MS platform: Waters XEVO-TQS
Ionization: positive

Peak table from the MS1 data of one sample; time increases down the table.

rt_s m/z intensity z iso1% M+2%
533 685.347 9.1e6 - - -
534 401.907 1.0e7 - - -
536 150.253 1.6e7 - - -
536 754.410 1.1e7 - - -
536 797.807 1.0e7 - - -
536 144.619 9.9e6 - - -
539 666.592 1.0e7 - - -
540 179.382 1.1e7 - - -
546 334.692 1.1e7 - - -
549 751.146 1.4e7 - - -
549 750.698 1.3e7 - - -
552 609.433 1.6e7 - - -
552 611.289 1.5e7 - - -
554 612.121 1.6e7 - - -
554 612.185 1.5e7 - - -
555 611.929 1.5e7 - - -
556 611.737 1.6e7 - - -
556 611.609 1.4e7 - - -
557 688.163 1.6e7 - - -
558 339.877 1.6e7 - - -
560 387.952 1.6e7 - - -
570 269.522 1.6e7 - - -
578 571.731 1.4e7 - - -
582 269.650 1.3e7 - - -
583 270.162 1.4e7 - - -
593 798.575 1.2e7 - - -
596 750.954 1.5e7 - - -
597 761.515 1.3e7 - - -
599 612.953 1.5e7 - - -
599 240.522 1.4e7 - - -
602 683.298 1.5e7 - - -
602 239.818 1.5e7 - - -
606 836.082 1.6e7 - - -
606 613.209 1.5e7 - - -
615 796.079 1.6e7 - - -
619 835.186 1.7e7 - - -
625 824.305 1.5e7 - - -
627 267.986 1.5e7 - - -
628 824.433 1.5e7 - - -
629 831.346 1.6e7 - - -
629 824.497 1.5e7 - - -
632 541.902 1.5e7 - - -
634 542.606 1.6e7 - - -
636 268.306 1.5e7 - - -
639 268.050 1.6e7 - - -
640 542.670 1.4e7 - - -
645 542.606 1.7e7 - - -
645 831.346 1.5e7 - - -
646 835.058 1.5e7 - - -
648 487.941 1.5e7 - - -
651 267.986 1.6e7 - - -
651 683.298 1.5e7 - - -
652 571.347 1.6e7 - - -
653 460.480 1.5e7 - - -
653 613.337 1.4e7 - - -
654 516.682 1.6e7 - - -
654 268.242 1.6e7 - - -
656 761.067 1.6e7 - - -
657 268.050 1.6e7 - - -
658 268.306 1.6e7 - - -
660 570.771 1.5e7 - - -
661 542.606 1.6e7 - - -
664 541.902 1.5e7 - - -
667 831.346 1.6e7 - - -
667 267.986 1.4e7 - - -
668 834.930 1.5e7 - - -
670 268.370 1.6e7 - - -
670 402.163 1.5e7 - - -
670 268.178 1.5e7 - - -
671 402.099 1.5e7 - - -
671 761.195 1.4e7 - - -
673 268.306 1.6e7 - - -
673 402.035 1.5e7 - - -
675 402.355 1.5e7 - - -
677 326.305 1.4e7 - - -
677 761.131 1.4e7 - - -
679 613.337 1.5e7 - - -
679 570.771 1.5e7 - - -
679 538.254 1.4e7 - - -
682 460.543 1.6e7 - - -
683 239.754 1.5e7 - - -
686 834.738 1.5e7 - - -
689 834.482 1.5e7 - - -
692 334.756 1.5e7 - - -
692 460.608 1.4e7 - - -
693 402.419 1.6e7 - - -
696 268.178 1.4e7 - - -
696 535.373 1.3e7 - - -
699 326.305 1.5e7 - - -
699 268.370 1.4e7 - - -
699 761.067 1.3e7 - - -
700 541.902 1.5e7 - - -
700 267.986 1.4e7 - - -
700 268.434 1.3e7 - - -
703 834.674 1.3e7 - - -
704 326.369 1.6e7 - - -
704 402.099 1.4e7 - - -
706 402.035 1.4e7 - - -
709 267.922 1.3e7 - - -
711 326.049 1.2e7 - - -
713 487.941 1.4e7 - - -
714 268.242 1.6e7 - - -
714 402.163 1.5e7 - - -
714 570.003 1.4e7 - - -
715 326.433 1.3e7 - - -
719 687.267 1.5e7 - - -
719 538.126 1.4e7 - - -
720 402.419 1.5e7 - - -
720 326.241 1.5e7 - - -
723 485.700 1.4e7 - - -
724 267.986 1.5e7 - - -
724 760.683 1.3e7 - - -
726 326.177 1.5e7 - - -
727 542.606 1.5e7 - - -
727 760.875 1.3e7 - - -
728 541.902 1.4e7 - - -
729 402.099 1.5e7 - - -
730 326.433 1.3e7 - - -
731 326.049 1.4e7 - - -
731 268.050 1.4e7 - - -
737 761.003 1.4e7 - - -
739 268.050 1.4e7 - - -
740 834.418 1.5e7 - - -
740 460.608 1.4e7 - - -
740 326.305 1.3e7 - - -
741 760.619 1.5e7 - - -
743 570.771 1.5e7 - - -
744 239.754 1.5e7 - - -
744 268.370 1.4e7 - - -
744 760.747 1.4e7 - - -
747 612.953 1.3e7 - - -
748 402.483 1.5e7 - - -
749 326.433 1.5e7 - - -
749 326.305 1.4e7 - - -
751 402.419 1.5e7 - - -
754 570.707 1.7e7 - - -
754 334.756 1.6e7 - - -
754 326.369 1.6e7 - - -
755 326.241 1.5e7 - - -
755 516.746 1.5e7 - - -
758 570.003 1.3e7 - - -
760 760.939 1.3e7 - - -
762 268.370 1.4e7 - - -
762 760.811 1.4e7 - - -
765 326.241 1.4e7 - - -
767 760.683 1.5e7 - - -
768 460.608 1.5e7 - - -
768 834.482 1.4e7 - - -
768 536.397 1.4e7 - - -
769 268.050 1.4e7 - - -
774 402.163 1.4e7 - - -
777 158.255 1.6e7 - - -
777 402.355 1.6e7 - - -
777 268.434 1.4e7 - - -
777 516.746 1.3e7 - - -
778 326.369 1.6e7 - - -
778 267.986 1.5e7 - - -
778 326.049 1.4e7 - - -
778 326.498 1.4e7 - - -
779 536.461 1.3e7 - - -
781 536.397 1.4e7 - - -
782 157.615 1.6e7 - - -
784 760.747 1.4e7 - - -
784 834.546 1.3e7 - - -
785 268.370 1.5e7 - - -
787 570.771 1.4e7 - - -
788 267.922 1.3e7 - - -
790 760.875 1.6e7 - - -
790 326.498 1.4e7 - - -
790 542.670 1.4e7 - - -
792 326.113 1.6e7 - - -
795 402.419 1.4e7 - - -
795 488.389 1.4e7 - - -
796 401.971 1.4e7 - - -
798 402.163 1.5e7 - - -
799 334.756 1.6e7 - - -
800 239.754 1.5e7 - - -
800 760.939 1.4e7 - - -
802 326.241 1.7e7 - - -
802 687.075 1.6e7 - - -
802 326.561 1.4e7 - - -
802 326.049 1.4e7 - - -
803 541.902 1.4e7 - - -
804 180.535 1.6e7 - - -
805 516.746 1.5e7 - - -
808 268.370 1.4e7 - - -
809 268.434 1.6e7 - - -
809 570.003 1.5e7 - - -
809 536.333 1.4e7 - - -
810 760.811 1.6e7 - - -
810 267.986 1.6e7 - - -
812 268.498 1.2e7 - - -
814 570.771 1.4e7 - - -
816 268.050 1.5e7 - - -
818 687.203 1.2e7 - - -
819 761.067 1.3e7 - - -
821 570.707 1.4e7 - - -
822 402.355 1.6e7 - - -
823 760.747 1.4e7 - - -
823 401.907 1.2e7 - - -
824 326.561 1.4e7 - - -
827 158.191 1.4e7 - - -
827 612.441 1.3e7 - - -
829 834.610 1.3e7 - - -
830 240.586 1.5e7 - - -
830 326.049 1.3e7 - - -
831 326.498 1.4e7 - - -
831 305.692 1.4e7 - - -
831 388.720 1.3e7 - - -
834 268.370 1.5e7 - - -
835 570.835 1.3e7 - - -
836 760.811 1.5e7 - - -
837 541.902 1.4e7 - - -
837 488.261 1.3e7 - - -
837 488.389 1.3e7 - - -
838 349.095 1.4e7 - - -
838 488.005 1.4e7 - - -
838 760.747 1.3e7 - - -
842 158.063 1.3e7 - - -
843 267.986 1.5e7 - - -
843 267.922 1.4e7 - - -
843 488.325 1.2e7 - - -
845 326.049 1.4e7 - - -
847 140.393 1.4e7 - - -
848 157.999 1.2e7 - - -
849 687.075 1.4e7 - - -
849 834.674 1.3e7 - - -
851 834.546 1.4e7 - - -
851 157.935 1.3e7 - - -
853 612.441 1.4e7 - - -
853 569.939 1.3e7 - - -
855 402.483 1.6e7 - - -
855 542.606 1.6e7 - - -
856 268.434 1.5e7 - - -
856 761.067 1.3e7 - - -
858 760.939 1.5e7 - - -
858 326.498 1.4e7 - - -
861 516.746 1.3e7 - - -
863 609.369 1.5e7 - - -
863 326.049 1.4e7 - - -
863 570.771 1.3e7 - - -
863 140.393 1.2e7 - - -
864 326.561 1.3e7 - - -
866 834.738 1.2e7 - - -
870 536.333 1.3e7 - - -
871 542.670 1.3e7 - - -
872 542.606 1.6e7 - - -
872 349.159 1.3e7 - - -
872 687.203 1.2e7 - - -
876 488.069 1.4e7 - - -
876 401.907 1.3e7 - - -
878 348.967 1.2e7 - - -
881 570.771 1.3e7 - - -
883 761.067 1.4e7 - - -
884 834.738 1.4e7 - - -
885 268.370 1.6e7 - - -
885 536.333 1.4e7 - - -
885 267.922 1.4e7 - - -
886 240.586 1.5e7 - - -
886 488.197 1.2e7 - - -
889 460.672 1.4e7 - - -
889 349.159 1.3e7 - - -
893 305.692 1.3e7 - - -
894 761.003 1.4e7 - - -
